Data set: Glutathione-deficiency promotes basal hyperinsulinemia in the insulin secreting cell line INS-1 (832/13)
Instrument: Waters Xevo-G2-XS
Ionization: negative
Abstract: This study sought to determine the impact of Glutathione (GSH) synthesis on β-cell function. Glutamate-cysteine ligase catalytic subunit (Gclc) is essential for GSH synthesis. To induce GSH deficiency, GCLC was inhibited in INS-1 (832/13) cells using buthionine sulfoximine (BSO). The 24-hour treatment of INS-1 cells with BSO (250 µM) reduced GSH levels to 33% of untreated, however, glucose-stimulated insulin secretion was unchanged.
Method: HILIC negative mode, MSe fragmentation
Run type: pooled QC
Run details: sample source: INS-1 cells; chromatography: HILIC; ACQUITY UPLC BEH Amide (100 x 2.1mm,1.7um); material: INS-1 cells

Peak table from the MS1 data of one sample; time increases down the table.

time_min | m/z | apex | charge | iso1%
4.09 | 283.163 | 7.4e4 | 1 | 12
4.09 | 136.107 | 6.9e4 | - | -
4.09 | 130.843 | 3.7e4 | - | -
4.09 | 349.126 | 2.7e4 | 1 | 16
4.09 | 135.103 | 1.8e4 | - | -
4.09 | 343.171 | 1.2e4 | 1 | 29
4.09 | 414.245 | 1.1e4 | - | -
4.09 | 359.151 | 9.1e3 | - | -
4.09 | 311.176 | 8.4e3 | - | -
4.09 | 252.072 | 8.0e3 | - | -
4.09 | 445.168 | 7.8e3 | - | -
4.09 | 430.221 | 7.4e3 | - | -
4.09 | 187.108 | 6.2e3 | - | -
4.09 | 299.138 | 6.0e3 | - | -
4.09 | 132.867 | 5.3e3 | - | -
4.09 | 188.044 | 5.0e3 | - | -
4.09 | 446.179 | 5.0e3 | - | -
4.09 | 329.155 | 4.5e3 | - | -
4.09 | 345.134 | 3.5e3 | - | -
4.09 | 319.127 | 3.0e3 | - | -
4.09 | 363.112 | 2.5e3 | - | -
4.09 | 273.100 | 2.5e3 | - | -
4.09 | 208.935 | 2.2e3 | - | -
4.09 | 257.924 | 2.2e3 | - | -
4.11 | 328.214 | 1.3e4 | - | -
4.11 | 309.177 | 2.7e3 | - | -
4.11 | 332.081 | 2.2e3 | - | -
4.11 | 194.130 | 2.2e3 | - | -
4.13 | 209.150 | 4.0e3 | - | -
4.13 | 316.155 | 3.1e3 | - | -
4.14 | 431.229 | 1.2e4 | - | -
4.14 | 256.237 | 2.4e3 | - | -
4.18 | 413.202 | 3.2e4 | - | -
4.18 | 369.178 | 5.9e3 | - | -
4.18 | 116.071 | 4.5e3 | - | -
4.20 | 128.034 | 1.6e4 | 1 | 7
4.20 | 216.112 | 1.1e4 | - | -
4.20 | 346.975 | 2.9e3 | - | -
4.21 | 195.135 | 1.4e4 | - | -
4.21 | 217.004 | 1.3e4 | - | -
4.21 | 196.060 | 8.8e3 | - | -
4.21 | 153.066 | 8.1e3 | - | -
4.21 | 150.055 | 7.0e3 | - | -
4.21 | 194.044 | 6.9e3 | - | -
4.21 | 235.077 | 5.0e3 | - | -
4.21 | 148.042 | 3.6e3 | - | -
4.21 | 223.158 | 2.2e3 | - | -
4.23 | 226.150 | 3.6e4 | - | -
4.23 | 235.074 | 6.2e3 | - | -
4.23 | 189.068 | 4.9e3 | - | -
4.23 | 188.083 | 4.9e3 | - | -
4.23 | 221.058 | 3.5e3 | - | -
4.23 | 291.158 | 3.4e3 | - | -
4.23 | 181.026 | 3.3e3 | - | -
4.23 | 358.246 | 3.2e3 | - | -
4.23 | 144.029 | 3.0e3 | - | -
4.23 | 210.056 | 2.5e3 | - | -
4.23 | 357.244 | 2.3e3 | - | -
4.25 | 225.144 | 1.3e4 | - | -
4.25 | 260.076 | 6.0e3 | - | -
4.25 | 311.168 | 3.3e3 | - | -
4.26 | 136.107 | 3.4e4 | - | -
4.26 | 199.038 | 2.9e4 | - | -
4.26 | 343.172 | 2.1e4 | - | -
4.26 | 272.099 | 1.5e4 | - | -
4.26 | 414.246 | 1.4e4 | 1 | 33
4.26 | 295.108 | 1.2e4 | 1 | 16
4.26 | 359.151 | 1.2e4 | 1 | 16
4.26 | 135.103 | 1.0e4 | - | -
4.26 | 430.223 | 8.4e3 | - | -
4.26 | 329.157 | 6.4e3 | - | -
4.26 | 258.082 | 5.9e3 | - | -
4.26 | 338.080 | 5.0e3 | - | -
4.26 | 243.160 | 2.2e3 | - | -
4.28 | 88.039 | 8.5e3 | - | -
4.28 | 172.956 | 6.1e3 | - | -
4.28 | 206.017 | 5.0e3 | - | -
4.28 | 154.947 | 4.7e3 | - | -
4.28 | 512.224 | 2.6e3 | - | -
4.30 | 333.122 | 2.4e4 | - | -
4.30 | 198.075 | 1.6e4 | - | -
4.30 | 204.019 | 1.1e4 | - | -
4.30 | 111.020 | 2.5e3 | - | -
4.32 | 495.091 | 4.1e4 | - | -
4.32 | 481.075 | 3.1e4 | - | -
4.32 | 579.053 | 2.1e4 | - | -
4.32 | 305.157 | 1.7e4 | - | -
4.32 | 397.113 | 1.1e4 | - | -
4.33 | 316.080 | 6.5e4 | - | -
4.33 | 410.002 | 5.0e4 | 1 | 10
4.33 | 507.979 | 4.0e4 | 1 | 12
4.33 | 593.069 | 2.1e4 | - | -
4.33 | 302.064 | 1.9e4 | - | -
4.33 | 395.986 | 1.4e4 | - | -
4.33 | 312.027 | 1.3e4 | - | -
4.33 | 689.919 | 6.4e3 | - | -
4.33 | 757.888 | 6.1e3 | - | -
4.33 | 841.851 | 6.0e3 | - | -
4.33 | 855.867 | 5.1e3 | - | -
4.33 | 925.814 | 5.0e3 | - | -
